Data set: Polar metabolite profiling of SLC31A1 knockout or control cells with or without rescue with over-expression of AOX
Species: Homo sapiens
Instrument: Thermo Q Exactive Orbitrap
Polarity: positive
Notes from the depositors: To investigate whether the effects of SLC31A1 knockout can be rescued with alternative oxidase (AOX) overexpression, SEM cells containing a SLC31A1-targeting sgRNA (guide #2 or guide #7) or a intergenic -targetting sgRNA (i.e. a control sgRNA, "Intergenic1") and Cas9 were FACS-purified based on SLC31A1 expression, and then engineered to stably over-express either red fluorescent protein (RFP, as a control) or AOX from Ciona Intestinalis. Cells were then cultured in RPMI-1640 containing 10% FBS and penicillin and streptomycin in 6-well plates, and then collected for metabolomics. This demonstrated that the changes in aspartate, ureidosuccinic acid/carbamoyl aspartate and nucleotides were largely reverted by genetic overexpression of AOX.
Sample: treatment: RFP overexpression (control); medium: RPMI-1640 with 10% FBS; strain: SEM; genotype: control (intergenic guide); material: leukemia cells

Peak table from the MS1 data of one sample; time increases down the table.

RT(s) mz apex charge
38 85.076 5.0e4 -
55 182.190 9.9e4 -
84 146.980 6.9e4 -
86 889.494 3.9e4 -
88 766.555 3.3e5 -
88 884.538 3.2e5 -
88 385.273 2.6e5 1
89 885.541 3.0e5 1
89 577.517 2.9e5 1
89 339.288 2.3e5 -
89 930.603 1.7e5 -
89 816.572 1.6e5 1
89 909.542 1.5e5 1
89 387.289 9.0e4 -
91 901.340 3.3e5 1
91 943.412 3.2e5 1
91 625.514 3.0e5 1
91 603.534 2.9e5 1
91 691.308 2.6e5 -
91 876.553 2.2e5 1
91 90.065 2.0e5 -
91 577.308 1.8e5 -
91 605.549 1.8e5 1
91 100.509 1.7e5 -
91 932.619 1.6e5 -
91 774.535 1.6e5 -
91 637.301 1.6e5 -
91 336.325 1.5e5 -
91 810.522 1.3e5 -
91 928.587 1.3e5 1
91 656.294 1.2e5 -
91 864.565 1.1e5 -
91 87.839 1.1e5 -
91 866.581 1.0e5 -
91 860.536 9.5e4 -
91 863.556 9.3e4 -
91 599.503 9.0e4 -
91 280.263 8.8e4 -
91 927.423 8.5e4 -
91 852.550 8.2e4 -
